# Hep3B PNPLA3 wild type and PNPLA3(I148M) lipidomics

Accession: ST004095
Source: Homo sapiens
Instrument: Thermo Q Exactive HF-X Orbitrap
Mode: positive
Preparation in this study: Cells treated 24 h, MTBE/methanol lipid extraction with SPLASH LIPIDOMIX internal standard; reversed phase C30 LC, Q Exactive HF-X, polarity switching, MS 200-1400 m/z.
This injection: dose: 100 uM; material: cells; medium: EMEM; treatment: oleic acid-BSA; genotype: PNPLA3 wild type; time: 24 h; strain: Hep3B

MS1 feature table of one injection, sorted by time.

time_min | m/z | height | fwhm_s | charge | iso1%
19.24 | 719.6490 | 1.5e6 | 28 | - | -
19.24 | 1478.0007 | 1.1e6 | 12 | 1 | 46
19.24 | 331.1901 | 8.5e5 | 4 | - | -
19.24 | 1687.3619 | 7.8e5 | 4 | - | -
19.24 | 1600.3585 | 6.1e5 | 12 | - | -
19.25 | 1454.0101 | 5.1e6 | 9 | 1 | 88
19.25 | 1656.3946 | 1.8e6 | 5 | 1 | 59
19.25 | 671.5031 | 1.8e6 | 5 | - | -
19.25 | 1681.4094 | 1.5e6 | 5 | 1 | 129
19.25 | 467.3157 | 1.5e6 | 5 | - | -
19.25 | 578.5213 | 1.5e6 | 6 | - | -
19.25 | 214.3551 | 1.4e6 | 8 | - | -
19.25 | 727.5658 | 1.4e6 | 5 | 1 | 32
19.25 | 591.4408 | 8.0e5 | 4 | - | -
19.25 | 425.3987 | 7.7e5 | 4 | - | -
19.25 | 441.2997 | 6.5e5 | 5 | - | -
19.26 | 936.7427 | 4.5e6 | 5 | 1 | 72
19.26 | 901.6468 | 3.5e6 | 5 | 1 | 58
19.26 | 535.3782 | 2.0e6 | 5 | - | -
19.26 | 713.5503 | 1.9e6 | 5 | 1 | 67
19.26 | 781.6129 | 1.8e6 | 5 | 1 | 68
19.26 | 603.4404 | 1.7e6 | 5 | 1 | 39
19.26 | 1250.1360 | 1.7e6 | 5 | 1 | 80
19.26 | 509.3623 | 1.3e6 | 5 | - | -
19.26 | 1743.3998 | 1.3e6 | 4 | 1 | 138
19.26 | 739.5676 | 1.2e6 | 6 | - | -
19.26 | 399.2521 | 1.2e6 | 8 | 1 | 32
19.26 | 645.4879 | 1.2e6 | 5 | 1 | 57
19.26 | 659.5076 | 1.1e6 | 10 | - | -
19.26 | 577.4247 | 1.1e6 | 5 | - | -
19.26 | 1407.0052 | 9.3e5 | 9 | - | -
19.26 | 1707.4220 | 8.8e5 | 4 | 1 | 95
19.26 | 523.3781 | 8.2e5 | 5 | - | -
19.26 | 455.3150 | 7.2e5 | 4 | - | -
19.26 | 727.6706 | 7.0e5 | 15 | - | -
19.28 | 856.7390 | 4.6e6 | 17 | 1 | 78
19.28 | 945.8242 | 2.3e6 | 5 | - | -
19.28 | 1475.9874 | 2.1e6 | 11 | 1 | 81
19.28 | 975.7415 | 1.6e6 | 6 | 1 | 76
19.28 | 1267.1533 | 1.1e6 | 10 | 1 | 85
19.28 | 939.7428 | 8.3e5 | 5 | 1 | 58
19.28 | 211.1328 | 6.5e5 | 130 | - | -
19.30 | 601.5189 | 3.1e6 | 14 | 1 | 41
19.30 | 949.7253 | 1.5e6 | 4 | 1 | 54
19.30 | 551.5026 | 1.0e6 | 5 | - | -
19.30 | 991.7145 | 7.8e5 | 5 | - | -
19.31 | 1433.0208 | 2.7e6 | 12 | 1 | 84
19.31 | 901.7680 | 2.6e6 | 8 | - | -
19.31 | 1023.8155 | 1.0e6 | 5 | 1 | 80
19.31 | 958.7852 | 8.3e5 | 19 | - | -
19.31 | 1001.7554 | 7.6e5 | 4 | - | -
19.31 | 1000.9009 | 7.5e5 | 34 | - | -
19.31 | 837.6086 | 6.6e5 | 11 | - | -
19.31 | 1026.8156 | 6.3e5 | 4 | - | -
19.33 | 886.7450 | 1.7e6 | 7 | 1 | 60
19.33 | 866.7778 | 1.7e6 | 5 | 1 | 58
19.33 | 1566.4131 | 8.3e5 | 4 | - | -
19.33 | 1647.4349 | 7.4e5 | 13 | - | -
19.33 | 703.5389 | 6.5e5 | 20 | - | -
19.33 | 827.7100 | 6.2e5 | 6 | - | -
19.34 | 683.6084 | 4.3e6 | 245 | - | -
19.34 | 865.6671 | 3.6e6 | 7 | 1 | 53
19.34 | 812.6811 | 2.6e6 | 15 | - | -
19.34 | 545.4561 | 2.4e6 | 9 | 1 | 40
19.34 | 599.5027 | 2.1e6 | 7 | 1 | 43
19.34 | 862.7463 | 2.0e6 | 7 | - | -
19.34 | 571.4711 | 9.9e5 | 6 | - | -
19.34 | 1634.4330 | 9.0e5 | 6 | - | -
19.36 | 1497.0514 | 2.9e6 | 17 | 1 | 88
19.36 | 848.7548 | 1.5e6 | 5 | - | -
19.36 | 837.7355 | 1.0e6 | 11 | - | -
19.36 | 828.6542 | 8.6e5 | 12 | - | -
19.36 | 1408.0083 | 7.9e5 | 10 | - | -
19.37 | 915.6839 | 4.8e6 | 8 | 1 | 60
19.37 | 950.7804 | 3.9e6 | 8 | 1 | 66
19.37 | 785.6626 | 3.6e6 | 6 | 1 | 52
19.37 | 937.7795 | 2.3e6 | 5 | 1 | 72
19.37 | 507.4407 | 1.8e6 | 6 | - | -
19.37 | 801.6369 | 1.2e6 | 6 | 1 | 39
19.37 | 595.4717 | 8.9e5 | 4 | - | -
19.37 | 204.0977 | 6.8e5 | 23 | - | -
19.37 | 1442.0002 | 6.5e5 | 6 | - | -
19.37 | 688.6334 | 6.4e5 | 11 | - | -
19.38 | 754.6916 | 8.0e6 | 5 | 1 | 61
19.38 | 811.6776 | 4.8e6 | 14 | - | -
19.38 | 1459.0358 | 4.0e6 | 11 | 1 | 94
19.38 | 873.6934 | 3.5e6 | 5 | 1 | 57
19.38 | 911.7709 | 2.5e6 | 10 | 1 | 68
19.38 | 535.4716 | 2.3e6 | 8 | 1 | 32
19.38 | 523.4716 | 1.7e6 | 8 | 1 | 44
19.38 | 889.6666 | 1.5e6 | 4 | - | -
19.38 | 1684.4477 | 1.5e6 | 6 | 1 | 40
19.38 | 1747.4743 | 1.3e6 | 8 | 1 | 110
19.38 | 495.4406 | 1.2e6 | 7 | - | -
19.38 | 836.7333 | 1.2e6 | 7 | - | -
19.38 | 1710.4633 | 1.1e6 | 5 | 1 | 75
19.38 | 481.4249 | 1.1e6 | 6 | - | -
19.38 | 563.5026 | 8.6e5 | 6 | - | -
19.38 | 807.7715 | 7.8e5 | 9 | - | -
19.38 | 509.4558 | 7.3e5 | 5 | - | -
19.38 | 1695.4432 | 7.2e5 | 6 | 1 | 110
19.38 | 667.6610 | 6.2e5 | 19 | - | -
19.38 | 623.5010 | 6.2e5 | 5 | - | -
19.40 | 962.8146 | 2.3e6 | 6 | 1 | 65
19.40 | 813.6845 | 1.8e6 | 19 | - | -
19.40 | 649.5188 | 1.7e6 | 6 | - | -
19.40 | 561.4873 | 1.6e6 | 10 | 1 | 42
19.40 | 658.5958 | 1.4e6 | 40 | - | -
19.40 | 804.7796 | 1.4e6 | 6 | 1 | 69
19.40 | 1797.4898 | 1.4e6 | 4 | 1 | 126
19.40 | 1823.5074 | 1.3e6 | 5 | 1 | 140
19.40 | 1721.4582 | 1.3e6 | 7 | 1 | 112
19.40 | 928.9939 | 1.3e6 | 5 | 1 | 59
19.40 | 1773.4866 | 1.2e6 | 4 | 1 | 87
19.40 | 703.6546 | 1.1e6 | 24 | - | -
19.40 | 961.7960 | 1.1e6 | 8 | - | -
19.40 | 230.1946 | 7.4e5 | 5 | - | -
19.40 | 686.6562 | 7.3e5 | 10 | - | -
19.40 | 1005.8546 | 6.6e5 | 16 | - | -
19.40 | 787.6036 | 6.4e5 | 17 | - | -
19.41 | 976.7944 | 6.9e6 | 6 | 1 | 69
19.41 | 778.7643 | 1.6e6 | 5 | 1 | 73
19.41 | 936.7941 | 1.5e6 | 11 | - | -
19.41 | 912.6549 | 1.4e6 | 6 | - | -
19.41 | 621.4876 | 1.4e6 | 5 | 1 | 38
19.41 | 747.6635 | 1.2e6 | 17 | - | -
19.41 | 904.7463 | 1.1e6 | 6 | - | -
19.41 | 913.6432 | 9.2e5 | 5 | - | -
19.41 | 424.3629 | 9.0e5 | 12 | - | -
19.41 | 230.1884 | 7.3e5 | 6 | - | -
19.41 | 218.2112 | 6.7e5 | 48 | - | -
19.41 | 230.4393 | 6.5e5 | 5 | - | -
19.41 | 762.5918 | 6.4e5 | 14 | - | -
19.41 | 527.4345 | 6.3e5 | 48 | - | -
19.43 | 384.3255 | 1.3e6 | 34 | - | -
19.45 | 1022.8167 | 1.6e6 | 6 | 1 | 89
19.45 | 533.4560 | 8.5e5 | 12 | - | -
19.45 | 867.6735 | 6.5e5 | 5 | - | -
19.45 | 947.9068 | 6.4e5 | 15 | - | -
19.46 | 797.7415 | 2.6e6 | 5 | - | -
19.46 | 967.7142 | 2.6e6 | 5 | 1 | 59
19.46 | 1485.0500 | 9.9e5 | 10 | 1 | 83
19.47 | 951.7406 | 5.5e6 | 6 | 1 | 68
19.47 | 996.8004 | 3.8e6 | 5 | 1 | 79
19.47 | 369.3513 | 3.3e6 | 10 | 1 | 27
19.47 | 1002.8099 | 1.3e6 | 7 | - | -
19.47 | 682.6143 | 1.3e6 | 5 | - | -
19.47 | 887.7083 | 1.1e6 | 4 | - | -
19.47 | 913.7249 | 8.7e5 | 17 | - | -
19.47 | 1548.3863 | 8.6e5 | 7 | 1 | 141
19.47 | 914.7286 | 8.6e5 | 4 | - | -
19.47 | 760.6753 | 8.2e5 | 19 | - | -
19.49 | 837.6935 | 4.7e6 | 10 | 1 | 49
19.49 | 888.7633 | 3.0e6 | 8 | 1 | 69
19.49 | 1565.4130 | 2.7e6 | 5 | 1 | 109
19.49 | 1395.0063 | 2.1e6 | 11 | 1 | 83
19.49 | 516.5136 | 2.0e6 | 4 | - | -
19.49 | 853.6671 | 1.3e6 | 9 | 1 | 62
19.49 | 914.7786 | 1.1e6 | 7 | 1 | 71
19.50 | 863.7089 | 2.0e6 | 7 | 1 | 69
19.50 | 882.8088 | 1.4e6 | 11 | 1 | 69
19.50 | 863.7523 | 1.3e6 | 14 | 1 | 75
19.50 | 879.6850 | 9.6e5 | 4 | - | -
19.50 | 931.9161 | 8.3e5 | 4 | 1 | 79
19.50 | 995.8499 | 7.6e5 | 17 | 1 | 74
19.50 | 234.0969 | 7.4e5 | 18 | - | -
19.50 | 1425.9751 | 7.3e5 | 7 | 1 | 82
19.50 | 409.3828 | 7.1e5 | 6 | - | -
19.52 | 1421.0208 | 8.6e6 | 11 | 1 | 90
19.52 | 968.9173 | 2.5e6 | 4 | 1 | 68
19.52 | 970.7853 | 2.3e6 | 5 | 1 | 66
19.52 | 969.8361 | 2.0e6 | 12 | 1 | 88
19.52 | 759.6726 | 2.0e6 | 21 | - | -
19.52 | 951.8846 | 1.9e6 | 4 | 1 | 72
19.52 | 1451.9903 | 1.8e6 | 8 | 1 | 60
19.52 | 977.7554 | 1.7e6 | 6 | 1 | 62
19.52 | 1403.9955 | 1.6e6 | 9 | 1 | 99
19.52 | 383.3306 | 1.3e6 | 6 | - | -
19.52 | 993.7283 | 6.9e5 | 5 | 1 | 56
19.52 | 967.8216 | 6.6e5 | 6 | - | -
19.53 | 1430.0093 | 4.4e6 | 9 | 1 | 79
19.53 | 504.0403 | 9.5e5 | 13 | - | -
19.53 | 672.5253 | 7.8e5 | 18 | - | -
19.53 | 790.5889 | 6.3e5 | 11 | - | -
19.55 | 1250.1368 | 1.3e6 | 5 | 1 | 72
19.55 | 419.3153 | 1.1e6 | 168 | - | -
19.55 | 955.7581 | 1.0e6 | 4 | - | -
19.55 | 1712.4758 | 6.2e5 | 11 | - | -
19.56 | 926.7832 | 6.2e6 | 6 | 1 | 48
19.56 | 891.6835 | 5.3e6 | 7 | 1 | 63
19.56 | 912.8018 | 1.9e6 | 5 | 1 | 51
19.56 | 1267.1563 | 1.3e6 | 5 | 1 | 74
19.58 | 1749.4887 | 2.5e6 | 4 | 1 | 139
19.58 | 1723.4752 | 1.8e6 | 4 | 1 | 148
19.58 | 571.4725 | 1.8e6 | 5 | - | -
19.58 | 1729.4331 | 1.7e6 | 4 | - | -
19.58 | 1478.0064 | 1.3e6 | 5 | 1 | 110
19.58 | 863.2903 | 1.2e6 | 4 | - | -
19.58 | 1755.4508 | 1.1e6 | 4 | - | -
19.58 | 1781.4653 | 1.0e6 | 4 | - | -
